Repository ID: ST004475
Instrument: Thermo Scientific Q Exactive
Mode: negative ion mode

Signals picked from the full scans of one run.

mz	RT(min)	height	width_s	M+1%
412.882	15.59	6.2e4	5	-
168.043	15.59	4.6e4	6	-
334.880	15.59	4.6e4	5	-
158.925	15.59	4.4e4	7	-
138.980	15.59	4.3e4	4	-
159.939	15.59	3.6e4	8	-
257.139	15.59	3.4e4	17	-
356.861	15.59	3.4e4	10	-
272.924	15.59	3.3e4	7	-
115.921	15.59	3.1e4	158	-
159.965	15.60	1.7e5	19	-
314.880	15.60	1.0e5	8	-
236.903	15.60	9.5e4	9	-
242.080	15.60	6.4e4	7	-
190.935	15.60	6.0e4	9	-
80.963	15.60	4.3e4	10	-
198.893	15.60	3.1e4	5	-
97.000	15.62	1.9e5	8	-
135.045	15.62	7.7e4	5	-
78.981	15.63	8.3e4	6	-
280.909	15.64	5.0e4	33	-
96.939	15.65	2.0e5	8	-
102.056	15.67	1.2e5	25	-
346.260	15.67	7.0e4	6	-
88.040	15.67	6.9e4	23	-
97.041	15.67	4.8e4	23	-
352.213	15.67	4.1e4	10	-
121.041	15.67	4.1e4	6	-
111.056	15.67	3.2e4	6	-
380.869	15.67	3.1e4	46	-
358.887	15.68	3.7e4	14	-
179.038	15.70	2.6e5	165	-
173.957	15.70	6.4e4	6	-
96.939	15.73	1.2e5	2	-
236.988	15.76	4.4e4	40	-
356.898	15.76	3.9e4	81	-
156.936	15.77	3.3e4	37	-
96.939	15.78	1.2e5	5	-
198.983	15.78	5.1e4	68	-
200.943	15.79	1.1e5	96	-
98.974	15.86	6.1e4	66	-
175.946	15.87	8.1e4	113	-
176.944	15.87	5.6e4	128	-
154.941	15.89	7.4e4	6	-
78.937	15.89	3.4e4	18	-
94.951	15.91	6.1e4	23	-
278.920	15.92	6.4e4	136	-
293.997	15.93	1.1e5	71	-
124.052	15.97	1.2e5	4	-
269.212	15.97	8.7e4	4	-
301.217	15.97	5.9e4	37	-
372.971	15.97	5.1e4	99	-
154.940	15.98	8.0e4	18	-
92.034	15.99	7.4e4	3	-
105.017	15.99	6.4e4	33	-
76.012	15.99	3.3e4	6	-
260.910	16.00	3.7e4	112	-
194.819	16.01	3.9e4	16	-
194.994	16.01	3.8e4	20	-
120.035	16.03	2.5e5	2	-
96.939	16.03	9.1e4	26	-
131.091	16.03	7.8e4	3	-
194.818	16.03	4.4e4	23	-
111.020	16.04	3.4e5	2	-
124.052	16.04	1.1e5	3	-
116.035	16.04	9.8e4	3	-
269.212	16.04	9.6e4	2	-
164.072	16.04	9.2e4	2	-
297.243	16.04	8.1e4	2	-
92.034	16.04	8.0e4	2	-
118.051	16.04	6.8e4	3	-
299.202	16.04	6.4e4	3	-
271.228	16.04	6.1e4	2	-
130.051	16.04	5.8e4	3	-
172.098	16.04	3.2e4	4	-
140.963	16.08	8.2e4	12	-
96.939	16.08	7.5e4	12	-
154.939	16.08	6.8e4	12	-
194.992	16.08	4.4e4	40	-
269.212	16.09	8.3e4	2	-
213.150	16.09	7.1e4	3	-
224.166	16.09	5.5e4	2	-
137.061	16.09	4.6e4	2	-
76.970	16.13	2.5e5	40	-
173.957	16.13	1.1e5	27	21
98.956	16.14	3.9e4	93	-
92.034	16.15	5.7e4	3	-
95.010	16.19	7.0e4	36	-
213.964	16.23	7.3e4	143	-
120.035	16.25	2.4e5	4	-
140.964	16.25	1.0e5	22	-
111.020	16.26	3.3e5	2	-
130.061	16.26	2.9e5	2	-
98.025	16.26	1.8e5	2	-
124.052	16.26	1.2e5	3	-
116.035	16.26	1.0e5	2	-
92.034	16.26	8.7e4	2	-
164.072	16.26	8.3e4	3	-
269.212	16.26	8.0e4	3	-
224.166	16.26	6.4e4	2	-
297.243	16.26	6.4e4	3	-
118.051	16.26	6.3e4	2	-
90.028	16.26	6.2e4	3	-
144.067	16.26	5.7e4	4	-
124.040	16.26	5.6e4	3	-
271.228	16.26	5.5e4	3	-
299.201	16.26	5.4e4	4	-
158.082	16.26	4.8e4	2	-
165.078	16.26	4.1e4	4	-
196.073	16.26	4.1e4	3	-
352.213	16.26	3.6e4	3	-
121.073	16.26	3.2e4	28	-
303.145	16.26	3.2e4	4	-
141.071	16.27	9.5e4	4	-
154.940	16.32	9.5e4	4	-
123.035	16.32	3.4e4	5	-
96.939	16.34	7.2e4	20	-
111.020	16.37	3.2e5	2	-
124.052	16.37	1.1e5	2	-
92.034	16.37	1.1e5	2	-
100.004	16.37	7.3e4	6	-
77.015	16.37	6.5e4	4	-
94.951	16.38	6.3e4	23	-
152.986	16.38	3.6e4	119	-
140.964	16.43	1.1e5	15	-
141.071	16.45	1.0e5	16	-
154.940	16.48	8.5e4	9	-
141.069	16.48	7.0e4	3	-
130.061	16.49	3.1e5	2	-
124.052	16.49	1.3e5	2	-
116.035	16.49	1.2e5	2	-
164.072	16.49	9.1e4	2	-
130.051	16.49	6.5e4	2	-
271.228	16.49	5.8e4	3	-
104.021	16.49	3.6e4	4	-
111.056	16.49	3.2e4	5	-
97.000	16.50	7.7e4	18	-
155.064	16.51	8.9e4	10	-
95.010	16.51	7.2e4	5	-
288.950	16.53	6.7e4	122	-
130.060	16.55	3.6e5	2	-
391.021	16.55	2.5e5	4	-
108.046	16.55	2.4e5	2	-
98.025	16.55	2.1e5	2	-
124.052	16.55	1.9e5	2	-
132.057	16.55	1.7e5	4	-
99.047	16.55	1.5e5	2	-
136.040	16.55	1.2e5	7	-
118.041	16.55	1.1e5	6	-
269.212	16.55	1.1e5	2	-
137.061	16.55	1.1e5	2	-
150.056	16.55	1.1e5	4	-
151.051	16.55	1.1e5	2	-
125.036	16.55	1.1e5	2	-
346.260	16.55	1.0e5	6	-
116.035	16.55	1.0e5	3	-
118.030	16.55	9.9e4	2	-
92.034	16.55	9.5e4	2	-
144.045	16.55	9.4e4	2	-
112.051	16.55	9.2e4	2	-
165.078	16.55	9.1e4	3	-
213.150	16.55	9.0e4	3	-
147.067	16.55	8.9e4	3	-
124.040	16.55	8.8e4	2	-
146.025	16.55	8.6e4	2	-
224.165	16.55	8.4e4	2	-
138.067	16.55	8.1e4	4	-
122.061	16.55	8.0e4	2	-
165.067	16.55	7.9e4	2	-
164.072	16.55	7.7e4	3	-
299.201	16.55	7.4e4	4	-
131.091	16.55	7.1e4	8	-
163.076	16.55	6.6e4	2	-
130.051	16.55	6.2e4	3	-
144.067	16.55	5.1e4	3	-
161.082	16.55	5.0e4	4	-
118.051	16.55	4.8e4	3	-
235.181	16.55	4.8e4	3	-
352.213	16.55	4.8e4	4	-
205.160	16.55	4.5e4	5	-
197.012	16.55	4.0e4	4	-
158.082	16.55	3.9e4	10	-
141.067	16.55	3.5e4	5	-
155.082	16.55	3.1e4	10	-
179.038	16.58	3.2e5	74	-
111.020	16.61	3.5e5	3	-
120.035	16.61	2.9e5	2	-
92.034	16.61	8.4e4	2	-
77.015	16.61	5.1e4	2	-
127.997	16.62	3.0e4	11	-
194.818	16.63	4.6e4	29	-
76.970	16.67	2.9e5	42	-
192.911	16.67	2.5e5	124	-
94.951	16.67	7.8e4	24	-
141.070	16.69	1.0e5	8	-
95.010	16.69	7.7e4	5	-
140.963	16.72	1.1e5	21	-
154.940	16.72	9.4e4	9	-
255.197	16.73	3.3e4	4	-
141.071	16.76	9.9e4	9	-
155.064	16.76	9.0e4	10	-
97.000	16.76	7.1e4	11	-
194.994	16.76	4.1e4	11	-
111.020	16.77	3.1e5	4	-
92.034	16.77	8.2e4	3	-
77.015	16.77	5.1e4	6	-
120.987	16.77	3.7e4	109	-
306.076	16.82	3.2e4	153	-
269.212	16.84	2.7e5	2	-
124.052	16.84	2.2e5	4	-
135.045	16.84	1.9e5	22	-
99.047	16.84	1.8e5	2	-
271.228	16.84	1.7e5	2	-
297.243	16.84	1.7e5	2	-
224.165	16.84	1.2e5	2	-
213.150	16.84	1.2e5	2	-
137.061	16.84	1.0e5	3	-
199.134	16.84	1.0e5	2	-
144.045	16.84	9.4e4	2	-
164.072	16.84	9.2e4	4	-
145.087	16.84	8.9e4	5	-
159.103	16.84	8.8e4	5	-
165.078	16.84	7.4e4	2	-
255.197	16.84	7.3e4	4	-
303.233	16.84	7.3e4	4	-
124.040	16.84	7.2e4	3	-
158.082	16.84	7.1e4	2	-
173.118	16.84	6.9e4	5	-
137.072	16.84	6.9e4	2	-
151.051	16.84	6.4e4	5	-
221.155	16.84	6.0e4	5	-
132.057	16.84	5.8e4	4	-
109.030	16.84	5.8e4	2	-
165.067	16.84	5.8e4	7	-
128.045	16.84	5.5e4	17	-
191.113	16.84	5.2e4	5	-
187.134	16.84	4.8e4	6	-
144.067	16.84	4.7e4	5	-
257.139	16.84	4.6e4	5	-
215.051	16.84	4.4e4	5	-
279.233	16.84	4.0e4	7	-
153.067	16.84	3.9e4	5	-
147.067	16.84	3.8e4	4	-
239.129	16.84	3.5e4	5	-
172.106	16.84	3.5e4	5	-
213.113	16.84	3.1e4	10	-
141.030	16.84	3.1e4	5	-
95.011	16.86	7.1e4	11	-
299.202	16.87	7.9e4	5	-
301.217	16.87	7.2e4	4	-
145.098	16.87	4.4e4	7	-
177.903	16.90	3.6e4	83	-
118.051	16.91	3.8e4	12	-
346.260	16.94	7.5e4	8	-
165.078	16.94	6.4e4	2	-
97.041	16.94	5.5e4	3	-
111.057	16.94	5.4e4	2	-
138.067	16.94	5.2e4	2	-
253.924	16.94	3.8e4	132	-
153.067	16.94	3.1e4	4	-
121.072	16.95	4.3e4	43	-
196.910	16.97	7.0e4	122	-
194.818	16.98	4.5e4	13	-
269.212	17.02	3.5e5	2	-
271.228	17.02	2.7e5	4	-
297.243	17.02	1.9e5	2	-
213.150	17.02	1.2e5	2	-
157.006	17.02	1.1e5	93	-
137.061	17.02	1.1e5	2	-
99.047	17.02	8.1e4	3	-
303.233	17.02	7.7e4	2	-
221.155	17.02	6.0e4	3	-
239.129	17.02	3.8e4	5	-
253.217	17.02	3.7e4	7	-
147.067	17.02	3.1e4	6	-
155.063	17.04	9.1e4	15	-
315.927	17.04	3.8e4	73	-
240.871	17.04	3.2e4	89	-
120.987	17.07	3.3e4	60	-
141.070	17.10	1.1e5	5	-
196.904	17.11	8.3e4	83	-
97.000	17.13	5.9e4	23	-
76.970	17.17	2.9e5	13	-
194.819	17.17	4.5e4	49	-
196.903	17.18	1.2e5	90	-
417.322	17.21	7.0e4	2	-
151.061	17.21	6.7e4	10	-
346.260	17.21	6.0e4	2	-
196.073	17.21	5.7e4	4	-
121.073	17.24	3.8e4	17	-
141.071	17.25	1.0e5	21	-
76.970	17.26	2.9e5	5	-
273.883	17.27	8.0e4	85	-
140.964	17.30	1.1e5	9	-
96.939	17.30	6.8e4	23	-
120.987	17.30	4.0e4	23	-
124.052	17.31	1.3e5	5	-
269.212	17.31	1.3e5	5	-
297.243	17.31	7.7e4	6	-
135.051	17.31	7.5e4	6	-
111.020	17.32	2.6e5	4	-
164.072	17.32	6.8e4	5	-
271.228	17.35	7.3e4	5	-
224.165	17.35	7.2e4	5	-
99.047	17.35	6.5e4	6	-
173.118	17.35	5.1e4	5	-
191.113	17.35	3.7e4	6	-
300.870	17.35	3.1e4	96	-
76.970	17.37	2.5e5	3	-
154.940	17.41	9.7e4	8	-
92.034	17.43	6.5e4	3	-
194.819	17.44	3.7e4	10	-
120.035	17.45	3.3e5	2	-
154.939	17.45	9.7e4	10	-
141.070	17.48	1.1e5	19	-
157.006	17.49	1.1e5	33	-
270.935	17.50	3.7e4	132	-
77.015	17.51	4.5e4	4	-
118.051	17.51	4.2e4	6	-
127.948	17.52	5.4e4	145	-
312.891	17.53	6.3e4	85	-
348.912	17.54	4.0e4	85	-
95.976	17.55	1.8e5	137	-
154.940	17.55	9.3e4	2	-
330.902	17.56	6.8e4	89	-
234.914	17.60	2.7e5	135	-
252.924	17.61	3.6e5	134	-
138.971	17.61	9.9e4	137	-
262.953	17.61	3.5e4	68	-
237.950	17.62	1.6e5	75	-
194.819	17.62	3.4e4	16	-
236.953	17.63	3.3e5	92	-
130.060	17.66	2.1e5	2	-
237.958	17.66	4.9e4	71	-
235.181	17.66	3.3e4	33	-
188.905	17.66	3.0e4	140	-
247.990	17.68	4.2e4	64	-
232.925	17.69	1.2e5	80	-
111.020	17.70	3.0e5	4	-
77.015	17.70	4.9e4	4	-
120.038	17.70	3.9e4	6	-
118.051	17.70	3.6e4	4	-
210.931	17.71	1.0e5	78	-
278.000	17.72	1.5e5	80	-
346.260	17.72	6.1e4	8	-
158.082	17.72	3.3e4	4	-
124.052	17.73	1.2e5	4	-
269.212	17.73	9.4e4	3	-
297.243	17.73	6.8e4	4	-
271.228	17.73	6.0e4	4	-
164.072	17.73	5.7e4	4	-
99.047	17.73	5.2e4	4	-
173.957	17.79	2.7e5	100	-
208.934	17.79	2.6e5	79	-
174.955	17.79	1.8e5	91	-
95.010	17.79	1.1e5	4	-
94.951	17.84	1.1e5	18	-
111.020	17.85	3.4e5	2	-
136.991	17.85	2.3e5	211	-
116.035	17.85	8.5e4	2	-
92.034	17.85	7.9e4	2	-
174.962	17.85	4.0e4	90	-
140.986	17.85	3.2e4	110	-
233.979	17.87	4.0e4	83	-
94.951	17.88	1.1e5	15	-
459.327	17.89	1.8e5	9	37
155.947	17.89	1.1e5	72	-
336.898	17.91	2.4e5	32	24
166.984	17.91	1.7e5	161	-
519.347	17.91	8.0e4	8	35
522.322	17.91	6.4e4	8	34
130.957	17.91	4.3e4	62	-
380.905	17.93	7.2e4	84	-
335.902	17.93	5.9e4	31	-
196.994	17.94	1.9e5	71	-
156.944	17.94	7.2e4	52	-
200.023	17.94	3.4e4	83	-
96.985	17.95	7.2e4	44	-
96.977	17.96	3.0e5	52	-
77.969	17.96	3.1e4	31	-
300.968	17.97	5.7e4	27	-
379.909	17.97	3.9e4	70	-
357.938	17.97	3.1e4	46	-
154.941	17.98	8.0e4	4	-
227.005	17.98	4.1e4	160	-
157.976	17.99	4.1e4	133	-
111.020	18.04	2.1e5	2	-
155.063	18.04	1.2e5	14	-
124.052	18.04	6.8e4	2	-
92.034	18.04	4.7e4	2	-
165.040	18.05	3.2e4	7	-
430.390	18.08	2.3e5	14	-
402.359	18.08	8.6e4	14	24
431.393	18.11	5.3e4	17	-
94.951	18.12	1.1e5	8	-
154.940	18.12	1.1e5	7	-
155.064	18.15	9.5e4	8	-
95.010	18.15	9.3e4	9	-
141.071	18.15	6.4e4	11	-
140.964	18.17	6.3e4	10	-
